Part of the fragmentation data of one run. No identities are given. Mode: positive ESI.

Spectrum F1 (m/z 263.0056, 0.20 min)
'84.082','60'
'110.070','58'
'126.971','78'
'129.102','62'
'130.088','91'
'134.997','40'
'144.984','104'
'147.113','47'
'153.009','56'
'154.968','74'
'162.993','347'
'163.994','36'
'164.996','36'
'172.979','122'
'181.004','34'
'182.963','175'
'190.064','27'
'190.988','559'
'191.990','55'
'192.988','39'
'200.974','218'
'201.975','40'
'218.984','999'
'219.984','181'
'220.980','74'

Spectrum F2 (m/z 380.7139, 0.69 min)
'101.071','37'
'102.054','22'
'127.087','23'
'129.065','26'
'129.103','41'
'130.088','26'
'136.062','156'
'145.097','94'
'147.111','50'
'148.061','49'
'155.080','38'
'162.078','262'
'173.093','67'
'188.057','160'
'192.050','177'
'201.086','35'
'206.067','89'
'214.155','22'
'234.062','176'
'240.098','34'
'252.073','999'
'253.076','61'
'260.197','33'
'371.231','29'

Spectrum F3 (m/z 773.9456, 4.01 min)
'126.022','297'
'159.116','24'
'161.133','29'
'199.148','20'
'208.063','31'
'319.242','48'
'337.252','194'
'338.256','56'
'355.263','146'
'356.267','37'
'450.268','29'
'462.267','484'
'463.270','153'
'464.268','45'
'480.278','999'
'481.281','300'
'482.279','94'
'498.289','111'
'499.290','37'

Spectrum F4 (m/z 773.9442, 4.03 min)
'126.022','478'
'159.117','42'
'161.130','58'
'173.132','23'
'208.063','53'
'225.162','22'
'288.129','30'
'300.126','30'
'309.258','34'
'314.140','27'
'319.241','71'
'320.241','25'
'337.252','310'
'338.255','83'
'355.264','172'
'356.264','42'
'450.269','43'
'462.268','536'
'463.270','176'
'464.265','42'
'480.278','999'
'481.281','305'
'482.283','105'
'483.283','21'
'498.287','112'
'499.290','45'

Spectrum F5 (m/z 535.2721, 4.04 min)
'86.097','30'
'120.081','32'
'126.021','265'
'136.077','35'
'147.115','54'
'148.004','999'
'149.997','28'
'159.114','47'
'160.118','29'
'161.132','36'
'177.128','32'
'197.129','38'
'199.005','34'
'201.159','35'
'208.061','52'
'227.098','31'
'319.242','49'
'335.241','33'
'337.255','121'
'338.257','46'
'355.262','93'
'356.265','33'
'395.255','78'
'413.262','121'
'450.270','31'
'460.250','42'
'462.269','108'
'480.277','119'
'484.248','78'
'485.249','31'
'502.257','265'
'503.263','82'
'517.362','44'
'518.228','113'
'520.270','218'
'521.275','62'

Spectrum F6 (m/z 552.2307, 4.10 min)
'86.099','25'
'120.080','25'
'143.115','14'
'147.999','13'
'159.089','22'
'185.163','26'
'197.135','14'
'213.162','19'
'229.155','37'
'230.159','13'
'377.103','14'
'411.251','25'
'518.233','14'
'520.243','14'
'534.216','83'
'535.219','34'
'536.236','27'
'536.261','28'
'552.231','999'

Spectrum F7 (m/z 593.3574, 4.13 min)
'86.098','33'
'120.082','31'
'159.091','23'
'184.072','24'
'187.146','27'
'229.156','29'
'263.140','32'
'343.165','999'
'344.168','300'
'345.173','50'
'462.269','26'
'466.231','91'
'467.241','69'
'468.246','49'
'469.251','36'
'552.229','70'
'553.240','28'
'554.239','52'
'570.241','307'
'571.242','77'
'572.245','54'
'588.257','20'
'591.319','147'

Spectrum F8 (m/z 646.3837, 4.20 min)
'86.097','110'
'120.080','39'
'136.077','49'
'155.081','123'
'169.098','77'
'169.132','49'
'171.110','44'
'199.180','251'
'200.186','46'
'215.138','999'
'216.142','176'
'227.177','317'
'228.179','50'
'230.080','72'
'240.174','48'
'268.163','119'
'286.178','118'
'301.113','100'
'340.258','55'
'382.207','147'
'400.188','97'
'451.232','51'
'479.216','40'
'480.219','68'
'497.234','138'
'498.236','57'
'540.280','39'
'547.383','86'
'550.258','59'
'551.254','51'
'554.246','103'
'565.390','51'
'568.271','143'
'569.265','51'
'572.260','77'
'639.350','64'

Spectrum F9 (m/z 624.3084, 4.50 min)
'393.970','24'
'455.986','21'
'475.992','29'
'477.989','42'
'540.005','115'
'558.017','42'
'622.028','999'

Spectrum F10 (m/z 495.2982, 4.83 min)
'126.019','48'
'133.085','50'
'137.056','47'
'145.103','37'
'147.117','54'
'159.115','43'
'161.134','34'
'177.113','39'
'183.137','89'
'199.150','46'
'255.206','84'
'281.139','34'
'337.254','113'
'355.266','82'
'373.277','40'
'411.222','35'
'429.232','168'
'430.236','37'
'435.248','40'
'447.241','602'
'448.241','113'
'449.248','54'
'465.251','999'
'466.255','226'
'483.261','205'
'484.264','74'

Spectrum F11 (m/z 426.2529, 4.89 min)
'143.084','54'
'145.101','49'
'157.101','63'
'159.116','80'
'171.116','44'
'175.112','44'
'183.115','45'
'185.131','57'
'193.123','43'
'197.134','43'
'199.148','73'
'209.130','72'
'211.147','55'
'225.162','61'
'227.143','92'
'235.147','67'
'239.180','42'
'243.137','51'
'245.153','132'
'253.158','72'
'259.169','53'
'269.105','56'
'271.167','137'
'285.187','70'
'297.184','86'
'311.201','48'
'317.226','148'
'335.236','523'
'336.238','117'
'353.248','999'
'354.251','271'
'355.254','46'
'371.258','315'
'372.260','90'
'389.265','45'
'409.205','105'

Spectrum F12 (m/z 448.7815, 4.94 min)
'95.085','29'
'105.069','21'
'107.087','22'
'133.066','39'
'133.101','35'
'135.116','38'
'145.101','30'
'147.115','47'
'149.134','27'
'159.117','48'
'161.133','41'
'177.127','27'
'195.135','45'
'213.161','20'
'337.256','44'
'355.262','169'
'356.266','52'
'373.277','37'
'401.251','25'
'410.259','25'
'411.219','36'
'419.264','29'
'429.231','229'
'430.235','81'
'437.273','43'
'437.773','24'
'446.280','99'
'446.783','52'
'447.241','999'

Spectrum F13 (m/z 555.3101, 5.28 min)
'85.029','176'
'119.085','97'
'120.081','77'
'130.085','138'
'133.098','52'
'144.099','168'
'147.116','98'
'164.038','104'
'166.087','97'
'183.065','67'
'189.163','76'
'203.179','116'
'243.147','53'
'274.111','169'
'333.203','160'
'394.303','46'
'426.269','74'
'455.313','118'
'555.309','999'

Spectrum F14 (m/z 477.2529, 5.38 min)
'395.223','36'
'413.235','112'
'414.240','63'
'431.245','409'
'432.246','125'
'449.256','999'
'450.260','290'
'451.263','88'
'467.265','46'

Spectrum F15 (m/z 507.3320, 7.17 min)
'336.324','95'
'339.223','37'
'355.218','40'
'357.218','36'
'367.317','233'
'368.323','83'
'449.221','42'
'507.329','999'

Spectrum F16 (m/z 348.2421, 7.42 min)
'112.028','67'
'131.000','188'
'149.011','251'
'167.021','102'
'185.037','49'
'223.048','76'
'293.177','187'
'311.189','999'
'312.194','203'
'329.202','408'
'330.204','92'

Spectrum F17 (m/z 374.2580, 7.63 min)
'93.069','30'
'95.085','41'
'107.085','23'
'109.100','29'
'112.029','25'
'119.084','22'
'121.101','21'
'123.118','23'
'131.002','271'
'133.103','22'
'135.117','22'
'149.011','246'
'149.133','24'
'150.014','20'
'167.023','102'
'197.120','65'
'206.124','72'
'223.047','23'
'245.227','26'
'263.234','57'
'319.194','228'
'320.197','39'
'337.205','999'
'337.274','33'
'338.208','203'
'341.200','23'
'355.214','129'
'356.218','29'

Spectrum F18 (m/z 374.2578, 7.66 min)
'81.071','55'
'93.071','30'
'95.087','33'
'109.101','58'
'119.086','32'
'131.000','210'
'149.011','275'
'167.023','117'
'197.122','66'
'206.122','42'
'223.051','52'
'263.239','42'
'319.194','240'
'320.196','51'
'337.205','999'
'338.207','168'
'355.213','150'

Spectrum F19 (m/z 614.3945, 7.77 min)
'177.116','32'
'611.385','53'
'611.890','30'
'614.393','999'

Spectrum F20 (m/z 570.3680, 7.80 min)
'177.111','49'
'567.357','43'
'567.850','51'
'568.360','35'
'570.367','999'

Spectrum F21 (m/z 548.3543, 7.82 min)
'545.843','37'
'546.485','56'
'548.353','999'

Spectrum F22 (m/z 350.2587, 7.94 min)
'98.975','48'
'112.030','127'
'131.002','279'
'149.012','261'
'167.021','163'
'223.046','255'
'295.193','102'
'313.204','510'
'314.204','72'
'331.213','999'
'332.219','210'

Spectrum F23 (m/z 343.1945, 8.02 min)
'187.030','48'
'201.046','45'
'343.194','999'

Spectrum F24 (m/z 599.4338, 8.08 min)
'319.195','203'
'320.195','34'
'321.238','21'
'337.204','999'
'338.209','239'
'339.208','26'
'355.215','134'
'356.221','26'

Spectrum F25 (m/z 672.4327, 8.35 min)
'669.421','32'
'672.433','999'

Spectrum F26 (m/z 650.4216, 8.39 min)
'395.224','39'
'647.467','311'
'648.475','105'
'650.421','999'

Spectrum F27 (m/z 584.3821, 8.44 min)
'558.017','20'
'584.383','999'

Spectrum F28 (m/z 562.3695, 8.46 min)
'559.372','31'
'559.420','36'
'560.124','25'
'560.420','24'
'562.370','999'

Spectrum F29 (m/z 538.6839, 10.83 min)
'190.902','56'
'252.271','101'
'264.268','999'
'265.269','150'
'282.279','288'
'283.283','71'
'285.817','49'
'318.796','114'
'336.807','130'
'354.799','49'
'363.787','82'
'381.800','266'
'426.799','166'
'444.814','78'
'453.793','55'
'471.793','54'

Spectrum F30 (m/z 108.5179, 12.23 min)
'57.937','990'
'71.942','151'
'87.003','156'
'88.003','298'
'97.010','999'
'98.950','142'
'99.947','261'
'101.948','472'
'102.945','177'
'102.957','300'
'106.015','614'

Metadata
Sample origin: Mus musculus
Mass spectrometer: impact
Method: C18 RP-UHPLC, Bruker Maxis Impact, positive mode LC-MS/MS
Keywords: GNPS, Metabolomics, mus musculus
